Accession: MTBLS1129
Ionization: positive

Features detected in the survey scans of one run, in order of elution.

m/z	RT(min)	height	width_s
269.643	7.02	2.5e4	2
518.255	7.02	1.7e4	4
520.773	7.02	9.4e3	3
512.283	7.02	7.4e3	3
529.254	7.02	6.5e3	2
459.217	7.02	6.1e3	4
470.772	7.02	4.2e3	3
504.533	7.03	2.9e4	3
464.531	7.03	2.5e4	3
421.271	7.03	2.4e4	39
273.163	7.03	1.7e4	4
985.609	7.03	1.5e4	2
500.247	7.03	1.2e4	4
290.140	7.03	9.7e3	4
760.926	7.03	8.5e3	3
252.649	7.03	7.1e3	4
940.529	7.03	6.7e3	3
271.980	7.03	5.9e3	4
958.539	7.03	4.9e3	1
493.808	7.03	1.0e4	4
503.285	7.03	4.8e3	3
514.332	7.04	2.7e4	3
541.294	7.04	1.0e4	3
781.952	7.04	8.4e3	3
531.306	7.05	1.8e4	3
533.304	7.05	8.3e3	3
500.800	7.05	7.9e3	3
522.556	7.05	4.1e3	2
528.918	7.05	1.5e4	3
491.795	7.05	8.7e3	4
794.989	7.05	8.3e3	3
184.072	7.06	2.1e4	4
527.484	7.06	2.0e4	2
294.188	7.06	2.0e4	3
273.674	7.06	1.8e4	4
303.191	7.06	1.0e4	4
291.646	7.06	8.7e3	4
527.600	7.06	8.1e3	2
840.022	7.06	6.5e3	3
281.968	7.06	6.1e3	2
370.366	7.06	5.9e3	5
272.659	7.06	5.9e3	3
312.162	7.06	5.6e3	4
289.651	7.06	5.1e3	2
388.204	7.06	5.1e3	4
510.769	7.06	4.8e3	4
311.662	7.06	4.0e3	4
240.099	7.06	3.9e3	4
552.332	7.06	2.8e4	3
535.358	7.06	2.6e4	3
530.375	7.06	1.6e4	3
311.162	7.06	1.2e4	3
553.330	7.06	1.1e4	3
283.661	7.06	9.4e3	3
283.179	7.06	9.4e3	3
839.523	7.06	8.1e3	3
585.829	7.06	5.2e3	3
814.005	7.06	4.8e3	2
324.139	7.06	4.7e3	5
314.029	7.06	4.6e3	4
554.333	7.07	1.7e4	3
808.025	7.07	1.5e4	3
592.346	7.07	1.2e4	4
375.214	7.07	9.0e3	3
283.175	7.07	8.9e3	5
797.032	7.07	8.3e3	3
571.306	7.07	5.0e3	3
442.388	7.07	4.7e3	3
847.514	7.07	4.2e3	3
546.775	7.07	3.0e4	3
625.314	7.07	1.6e4	3
323.639	7.07	1.5e4	4
626.302	7.07	9.5e3	4
546.894	7.07	5.6e3	1
630.304	7.07	5.5e3	4
593.816	7.07	4.1e3	3
646.278	7.08	1.7e4	5
614.338	7.08	7.9e3	3
332.628	7.08	7.7e3	4
315.651	7.08	6.6e3	3
600.402	7.08	6.1e3	3
631.329	7.08	2.4e4	3
340.286	7.09	4.0e3	2
165.991	7.09	7.7e3	2
355.282	7.09	6.2e3	3
167.011	7.10	4.6e3	8
142.978	7.10	9.4e3	8
340.291	7.10	4.0e3	3
214.917	7.11	6.6e3	8
280.263	7.11	4.6e3	4
724.529	7.12	4.0e3	5
273.646	7.13	2.7e4	3
508.567	7.13	2.2e4	3
441.297	7.13	1.6e4	3
339.288	7.13	1.1e4	8
265.656	7.13	4.0e3	4
490.329	7.13	2.4e4	3
367.320	7.13	2.3e4	3
503.246	7.13	1.7e4	3
475.282	7.13	1.0e4	8
548.840	7.14	5.1e3	3
572.613	7.15	2.0e4	2
286.681	7.15	1.2e4	4
303.661	7.15	1.2e4	3
657.343	7.15	1.0e4	3
672.293	7.15	5.2e3	3
304.159	7.15	4.9e3	1
403.283	7.15	4.7e3	3
311.256	7.15	4.1e3	4
550.810	7.15	2.4e4	3
588.343	7.15	2.4e4	3
513.295	7.15	1.8e4	3
569.360	7.15	9.8e3	3
550.930	7.15	8.9e3	2
336.645	7.15	6.1e3	3
412.778	7.15	4.1e3	6
618.363	7.15	4.0e3	3
634.340	7.16	2.3e4	3
651.329	7.16	6.6e3	3
450.305	7.16	5.1e3	3
304.657	7.16	4.9e3	4
304.167	7.16	3.9e3	3
488.358	7.16	1.8e4	6
84.959	7.17	9.1e3	8
400.276	7.17	4.1e3	3
361.234	7.18	1.0e4	7
225.911	7.18	7.6e3	9
110.008	7.18	6.4e3	9
229.142	7.18	4.1e3	4
706.521	7.18	4.0e3	3
400.270	7.18	3.9e3	8
411.308	7.18	5.7e3	6
413.269	7.18	5.6e3	11
359.150	7.20	1.9e4	3
325.200	7.20	1.2e4	3
347.195	7.20	8.7e3	2
409.168	7.20	4.1e3	3
285.221	7.21	3.0e4	3
867.542	7.21	1.2e4	8
267.210	7.21	9.1e3	3
422.726	7.21	5.7e3	2
357.144	7.21	5.2e3	2
388.393	7.21	2.5e4	3
832.582	7.21	9.7e3	10
504.778	7.21	5.9e3	4
768.581	7.21	4.3e3	2
632.429	7.21	3.9e3	5
414.737	7.21	3.9e3	3
300.288	7.22	2.0e4	3
737.434	7.22	8.0e3	3
567.273	7.22	7.2e3	4
991.581	7.22	4.2e3	3
969.593	7.22	3.4e4	3
522.248	7.22	2.9e4	4
470.548	7.22	9.5e3	2
244.654	7.22	8.6e3	4
751.398	7.22	5.8e3	4
265.666	7.22	5.2e3	3
513.264	7.22	5.1e3	3
736.931	7.22	4.8e3	3
448.318	7.23	3.4e4	3
312.325	7.23	3.3e4	3
467.999	7.23	2.5e4	2
931.649	7.23	2.2e4	3
392.291	7.23	2.0e4	3
466.942	7.23	2.0e4	2
477.314	7.23	2.0e4	3
469.111	7.23	1.8e4	2
484.251	7.23	1.7e4	4
253.652	7.23	1.5e4	3
502.262	7.23	1.0e4	5
450.331	7.23	1.0e4	3
478.327	7.23	1.0e4	22
261.643	7.23	9.4e3	3
953.619	7.23	8.8e3	3
534.301	7.23	8.6e3	4
423.286	7.23	8.5e3	3
987.570	7.23	8.1e3	3
716.595	7.23	7.8e3	3
975.612	7.23	7.2e3	3
463.260	7.23	7.0e3	5
926.552	7.23	6.2e3	3
470.344	7.23	5.7e3	3
746.594	7.23	5.5e3	15
592.469	7.23	4.1e3	12
393.292	7.23	4.0e3	4
427.256	7.23	3.9e3	2
265.166	7.24	1.1e4	4
563.278	7.24	4.0e3	4
283.137	7.24	5.7e3	6
506.825	7.24	3.9e3	3
508.604	7.25	2.0e4	2
274.168	7.25	7.4e3	5
456.627	7.25	6.8e3	2
510.622	7.25	9.1e3	2
507.335	7.25	7.2e3	3
733.403	7.25	7.1e3	3
473.298	7.25	6.5e3	3
379.282	7.25	5.4e3	3
274.673	7.26	1.7e4	4
893.555	7.26	4.5e3	5
341.304	7.26	2.0e4	11
282.635	7.26	1.4e4	8
485.112	7.27	1.6e4	3
564.263	7.27	9.8e3	10
445.119	7.27	5.6e3	3
548.295	7.27	2.9e4	11
354.290	7.27	4.8e3	11
504.400	7.27	3.9e3	3
104.106	7.28	2.2e4	6
496.339	7.28	1.0e4	5
534.365	7.28	8.8e3	2
301.199	7.28	4.3e3	3
279.092	7.28	1.6e4	20
538.386	7.28	1.2e4	4
261.219	7.28	8.3e3	2
560.372	7.28	7.3e3	4
317.178	7.29	2.0e4	3
385.292	7.29	1.3e4	3
335.149	7.29	1.0e4	3
342.308	7.29	4.1e3	8
598.383	7.30	1.1e4	3
751.411	7.30	1.3e4	3
371.274	7.31	1.3e4	5
417.237	7.31	5.1e3	13
492.572	7.31	3.2e4	3
265.650	7.31	1.6e4	3
487.249	7.31	8.7e3	3
471.281	7.31	4.0e3	2
384.309	7.31	4.0e3	11
530.292	7.32	8.3e3	2
320.331	7.32	6.1e3	4
372.272	7.32	4.3e3	8
338.340	7.32	5.4e3	11
534.388	7.33	1.5e4	3
263.237	7.33	1.5e4	4
377.267	7.33	1.0e4	3
439.225	7.33	9.7e3	8
355.284	7.33	6.5e3	4
536.407	7.33	2.8e4	3
508.303	7.33	1.2e4	7
337.272	7.33	1.1e4	3
245.224	7.34	6.9e3	3
558.390	7.34	6.2e3	3
752.514	7.34	4.4e3	2
142.979	7.35	6.7e3	12
480.311	7.35	4.0e3	3
99.513	7.35	8.0e3	30
413.271	7.35	6.0e3	5
398.302	7.36	4.3e3	3
133.063	7.37	4.0e3	30
348.286	7.37	1.1e4	3
143.958	7.37	6.6e3	23
379.280	7.37	6.0e3	5
522.357	7.37	4.6e3	4
225.911	7.38	6.2e3	12
627.532	7.38	5.4e3	9
184.984	7.38	8.2e3	12
229.139	7.38	4.8e3	6
472.360	7.38	4.6e3	5
185.114	7.39	5.8e3	20
361.234	7.39	1.2e4	18
305.248	7.39	6.3e3	3
217.104	7.40	6.4e3	18
552.327	7.40	6.5e3	12
229.142	7.40	5.2e3	6
428.337	7.40	4.9e3	2
472.367	7.40	4.2e3	4
735.416	7.41	2.4e4	2
496.340	7.41	1.5e4	4
371.270	7.41	1.1e4	6
149.081	7.41	4.5e3	16
134.116	7.41	4.1e3	17
425.213	7.41	4.0e3	12
340.284	7.42	4.1e3	3
514.327	7.42	2.6e4	4
411.307	7.42	5.1e3	5
492.572	7.42	4.3e3	3
730.525	7.43	6.6e3	3
308.190	7.43	4.8e3	3
538.385	7.43	3.1e4	3
400.272	7.43	4.1e3	8
372.277	7.43	4.0e3	3
560.370	7.45	1.6e4	3
536.408	7.45	1.1e4	4
328.282	7.45	4.5e3	3
735.391	7.46	1.1e4	3
269.227	7.46	1.0e4	3
247.167	7.46	8.9e3	3
245.151	7.46	8.4e3	3
389.179	7.46	7.8e3	3
287.201	7.46	6.3e3	3
465.238	7.46	6.0e3	5
796.617	7.46	4.1e3	7
546.351	7.46	3.9e3	8
804.549	7.46	2.0e4	3
383.165	7.46	1.8e4	3
766.571	7.46	1.3e4	3
727.563	7.46	1.3e4	3
259.170	7.46	1.2e4	3
717.414	7.46	1.1e4	3
215.180	7.46	1.1e4	3
540.340	7.46	1.0e4	3
778.534	7.46	9.5e3	3
128.062	7.46	9.3e3	3
115.053	7.46	8.8e3	3
558.390	7.46	8.4e3	3
782.848	7.46	8.1e3	2
723.431	7.46	7.3e3	2
273.183	7.46	7.2e3	3
755.535	7.46	7.0e3	3
283.203	7.46	7.0e3	3
233.152	7.46	6.0e3	3
794.594	7.46	5.7e3	5
131.085	7.46	5.6e3	3
207.136	7.46	5.5e3	3
161.132	7.46	5.2e3	3
219.138	7.46	5.0e3	3
382.161	7.46	4.9e3	3
437.193	7.46	4.9e3	17
201.163	7.46	4.7e3	3
802.531	7.46	4.6e3	2
753.523	7.46	4.5e3	3
816.580	7.46	4.3e3	4
173.132	7.46	4.3e3	3
740.559	7.46	4.2e3	3
467.117	7.46	4.2e3	4
163.147	7.46	4.2e3	3
269.224	7.47	1.2e4	3
435.180	7.47	7.1e3	5
175.146	7.47	6.3e3	3
145.100	7.47	5.1e3	3
582.371	7.47	5.0e3	10
382.166	7.47	4.8e3	3
129.068	7.47	4.1e3	3
165.071	7.47	3.9e3	3
502.328	7.47	6.8e3	4
522.355	7.48	1.0e4	4
584.403	7.48	6.8e3	3
586.385	7.48	4.4e3	4
562.424	7.49	1.5e4	4
564.404	7.49	1.3e4	4
343.789	7.49	4.3e3	14
146.980	7.50	5.1e3	58
142.979	7.50	4.4e3	4
225.911	7.50	4.2e3	12
383.278	7.50	3.9e3	8
338.344	7.51	8.5e3	9
241.885	7.51	7.2e3	3
151.034	7.51	6.1e3	2
310.311	7.51	6.0e3	5
280.096	7.51	6.0e3	9
256.263	7.51	2.6e4	4
343.286	7.52	1.0e4	17
140.997	7.52	9.5e3	5
744.588	7.52	7.9e3	21
199.188	7.52	7.8e3	65
182.962	7.53	4.3e3	58
255.232	7.54	2.3e4	2
293.178	7.54	1.3e4	2
378.294	7.54	5.1e3	2
334.204	7.54	1.7e4	2
318.227	7.54	1.5e4	3
299.196	7.54	6.7e3	2
149.132	7.54	6.0e3	3
350.179	7.54	5.8e3	2
217.107	7.55	4.7e3	2
336.236	7.55	3.9e3	3
368.199	7.56	3.2e4	2
714.737	7.56	2.5e4	2
473.411	7.56	2.3e4	2
735.670	7.56	2.1e4	2
159.077	7.56	1.9e4	3
325.138	7.56	9.9e3	3
753.357	7.56	9.4e3	2
377.684	7.56	9.0e3	3
360.210	7.56	8.0e3	2
529.252	7.56	7.5e3	3
484.436	7.56	2.6e4	3
804.397	7.56	1.3e4	3
368.698	7.56	1.2e4	3
378.183	7.56	8.9e3	3
721.553	7.56	4.1e3	2
703.446	7.57	6.7e3	3
777.380	7.57	4.7e3	3
354.294	7.57	9.3e3	5
757.376	7.57	6.9e3	4
378.299	7.57	4.9e3	7
187.149	7.58	5.4e3	3
327.216	7.58	3.1e4	4
118.066	7.58	3.0e4	14
207.137	7.58	2.7e4	3
717.892	7.58	1.7e4	2
217.158	7.58	1.6e4	3
245.227	7.58	1.5e4	3
147.044	7.58	1.1e4	2
739.393	7.58	1.1e4	3
171.116	7.58	1.1e4	3
185.131	7.58	1.0e4	2
177.164	7.58	1.0e4	3
